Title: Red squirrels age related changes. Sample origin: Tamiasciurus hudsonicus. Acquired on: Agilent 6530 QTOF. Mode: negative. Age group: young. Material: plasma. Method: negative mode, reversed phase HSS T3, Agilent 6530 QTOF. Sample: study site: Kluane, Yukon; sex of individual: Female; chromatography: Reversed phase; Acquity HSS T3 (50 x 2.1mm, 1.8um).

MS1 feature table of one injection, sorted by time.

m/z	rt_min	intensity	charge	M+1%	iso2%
128.036	0.69	1.3e3	-	-	-
237.059	0.69	1.2e3	-	-	-
126.020	0.70	6.2e3	-	-	-
285.083	0.70	3.6e3	-	-	-
131.046	0.70	3.1e3	-	-	-
244.064	0.70	1.7e3	-	-	-
182.060	0.70	1.7e3	-	-	-
328.071	0.70	1.5e3	-	-	-
84.010	0.70	1.4e3	-	-	-
188.057	0.70	7.1e3	-	-	-
137.035	0.70	5.3e3	-	-	-
116.070	0.70	4.6e3	-	-	-
404.105	0.70	1.8e3	-	-	-
127.037	0.70	1.3e3	-	-	-
176.054	0.70	1.2e3	-	-	-
87.009	0.71	7.5e3	-	-	-
306.058	0.71	7.0e3	-	-	-
116.034	0.71	5.3e3	-	-	-
140.995	0.71	4.9e3	-	-	-
267.071	0.71	3.5e3	-	-	-
284.914	0.71	3.5e3	-	-	-
202.924	0.71	2.9e3	-	-	-
288.924	0.71	2.8e3	-	-	-
142.993	0.71	2.0e3	-	-	-
288.119	0.71	1.9e3	-	-	-
380.094	0.71	1.9e3	-	-	-
122.985	0.71	1.4e3	-	-	-
196.811	0.71	1.3e3	-	-	-
282.916	0.72	5.7e3	-	-	-
158.044	0.72	4.2e3	-	-	-
140.997	0.72	4.0e3	-	-	-
146.965	0.72	3.8e3	-	-	-
202.926	0.72	3.2e3	-	-	-
342.873	0.72	3.1e3	-	-	-
388.101	0.72	3.0e3	-	-	-
204.921	0.72	2.1e3	-	-	-
322.991	0.72	2.0e3	-	-	-
338.108	0.72	1.7e3	-	-	-
313.029	0.72	1.6e3	-	-	-
198.810	0.72	1.6e3	-	-	-
458.789	0.72	1.6e3	-	-	-
260.884	0.72	1.6e3	-	-	-
212.952	0.72	1.5e3	-	-	-
57.036	0.72	1.4e3	-	-	-
195.936	0.72	1.4e3	-	-	-
116.000	0.72	1.3e3	-	-	-
504.630	0.72	1.2e3	-	-	-
402.832	0.72	1.2e3	-	-	-
196.813	0.72	1.2e3	-	-	-
62.992	0.72	1.2e3	-	-	-
175.026	0.73	6.4e3	-	-	-
174.082	0.73	3.5e3	-	-	-
193.815	0.73	2.7e3	-	-	-
398.836	0.73	1.6e3	-	-	-
402.115	0.73	1.5e3	-	-	-
370.973	0.73	1.2e3	-	-	-
176.991	0.74	1.5e3	-	-	-
250.970	0.75	5.6e3	-	-	-
328.917	0.75	4.9e3	-	-	-
286.926	0.75	3.7e3	-	-	-
388.873	0.75	2.6e3	-	-	-
386.877	0.75	2.4e3	-	-	-
306.935	0.75	2.0e3	-	-	-
308.925	0.75	1.9e3	-	-	-
402.986	0.75	1.6e3	-	-	-
359.020	0.75	1.6e3	-	-	-
279.909	0.75	1.3e3	-	-	-
209.061	0.75	1.2e3	-	-	-
330.914	0.75	3.6e3	-	-	-
111.010	0.75	2.8e3	-	-	-
405.027	0.75	2.4e3	-	-	-
427.008	0.75	2.0e3	-	-	-
448.989	0.75	1.5e3	-	-	-
347.020	0.75	1.3e3	-	-	-
204.002	0.76	1.3e3	-	-	-
282.036	0.76	1.2e3	-	-	-
154.917	0.77	3.2e3	-	-	-
156.914	0.77	1.3e3	-	-	-
260.988	0.77	1.3e3	-	-	-
151.006	0.78	3.9e3	-	-	-
260.022	0.78	2.8e3	-	-	-
234.859	0.78	1.9e3	-	-	-
226.966	0.79	1.7e3	-	-	-
131.041	0.79	1.6e3	-	-	-
236.856	0.79	1.4e3	-	-	-
184.018	0.79	1.2e3	-	-	-
176.900	0.79	1.2e3	-	-	-
112.986	0.80	7.7e3	-	-	-
207.836	0.80	2.7e3	-	-	-
184.056	0.80	1.2e3	-	-	-
148.043	0.80	5.4e3	-	-	-
205.839	0.80	2.9e3	-	-	-
102.956	0.80	2.1e3	-	-	-
206.002	0.80	1.9e3	-	-	-
171.007	0.81	3.6e3	-	-	-
164.948	0.81	2.8e3	-	-	-
154.999	0.81	2.3e3	-	-	-
289.064	0.81	2.3e3	-	-	-
213.889	0.83	7.5e3	-	-	-
215.886	0.83	5.1e3	-	-	-
250.953	0.83	2.9e3	-	-	-
288.920	0.83	2.6e3	-	-	-
245.030	0.83	2.0e3	-	-	-
257.818	0.83	1.5e3	-	-	-
255.822	0.83	1.3e3	-	-	-
199.023	0.84	4.4e3	-	-	-
129.019	0.84	2.6e3	-	-	-
316.954	0.84	2.6e3	-	-	-
206.943	0.84	2.6e3	-	-	-
147.990	0.85	1.9e3	-	-	-
428.967	0.85	1.3e3	-	-	-
371.009	0.85	3.6e3	-	-	-
260.997	0.85	3.6e3	-	-	-
207.049	0.85	1.2e3	-	-	-
146.045	0.86	7.1e3	-	-	-
381.037	0.86	2.4e3	-	-	-
256.044	0.86	2.4e3	-	-	-
326.986	0.86	2.3e3	-	-	-
342.972	0.86	1.7e3	-	-	-
284.106	0.86	1.6e3	-	-	-
303.033	0.86	1.5e3	-	-	-
328.106	0.86	1.3e3	-	-	-
173.995	0.86	1.3e3	-	-	-
305.004	0.87	2.6e3	-	-	-
425.065	0.87	2.5e3	-	-	-
263.017	0.87	1.7e3	-	-	-
232.972	0.87	1.6e3	-	-	-
221.012	0.88	3.4e3	-	-	-
193.070	0.88	1.8e3	-	-	-
303.930	0.88	1.2e3	-	-	-
173.008	0.89	7.2e3	-	-	-
221.075	0.89	2.0e3	-	-	-
273.072	0.89	1.6e3	-	-	-
315.037	0.89	1.2e3	-	-	-
131.045	0.90	5.7e3	1	6	-
308.037	0.90	2.3e3	-	-	-
306.938	0.90	1.4e3	-	-	-
464.076	0.90	1.3e3	-	-	-
410.023	0.90	1.2e3	-	-	-
204.085	0.90	1.2e3	-	-	-
352.062	0.90	5.0e3	1	18	-
290.875	0.90	3.3e3	-	-	-
305.941	0.90	1.5e3	-	-	-
164.012	0.91	6.8e3	-	-	-
247.985	0.91	5.4e3	-	-	-
187.991	0.91	4.3e3	-	-	-
296.043	0.91	3.7e3	-	-	-
298.011	0.91	3.3e3	-	-	-
337.017	0.91	2.9e3	-	-	-
391.069	0.91	2.7e3	-	-	-
318.033	0.91	2.6e3	-	-	-
394.976	0.91	1.3e3	-	-	-
168.021	0.91	1.3e3	-	-	-
101.025	0.92	5.8e3	1	8	-
116.035	0.92	5.2e3	-	-	-
257.028	0.92	4.7e3	-	-	-
243.964	0.92	1.7e3	-	-	-
286.949	0.92	1.3e3	-	-	-
399.012	0.92	1.3e3	-	-	-
264.072	0.93	5.0e3	-	-	-
266.077	0.93	2.0e3	-	-	-
346.044	0.93	1.3e3	-	-	-
224.973	0.94	3.7e3	-	-	-
374.117	0.94	2.0e3	-	-	-
227.067	0.94	1.7e3	-	-	-
355.079	0.94	1.2e3	-	-	-
137.035	0.95	7.0e3	1	9	-
175.026	0.95	3.7e3	-	-	-
335.107	0.95	2.5e3	-	-	-
148.001	0.95	1.5e3	-	-	-
283.052	0.95	1.4e3	-	-	-
111.016	0.95	1.3e3	-	-	-
158.045	0.95	2.2e3	-	-	-
331.091	0.95	1.5e3	-	-	-
271.093	0.95	1.4e3	-	-	-
282.049	0.95	1.3e3	-	-	-
280.054	0.96	4.5e3	-	-	-
238.034	0.96	2.5e3	-	-	-
171.013	0.97	4.9e3	-	-	-
163.060	0.97	4.6e3	-	-	-
292.082	0.97	4.2e3	-	-	-
383.121	0.97	2.4e3	-	-	-
404.100	0.97	2.3e3	-	-	-
424.135	0.97	1.8e3	-	-	-
398.066	0.97	1.4e3	-	-	-
314.063	0.97	1.3e3	-	-	-
350.040	0.97	1.3e3	-	-	-
251.075	0.97	1.2e3	-	-	-
296.088	0.98	3.8e3	-	-	-
286.057	0.98	1.5e3	-	-	-
185.013	0.98	1.2e3	-	-	-
263.037	0.99	6.0e3	-	-	-
231.966	0.99	4.6e3	-	-	-
203.023	0.99	4.0e3	-	-	-
159.030	0.99	3.6e3	-	-	-
232.975	0.99	2.5e3	-	-	-
146.045	0.99	2.4e3	-	-	-
264.069	0.99	2.3e3	-	-	-
260.057	0.99	2.1e3	-	-	-
187.165	0.99	1.5e3	-	-	-
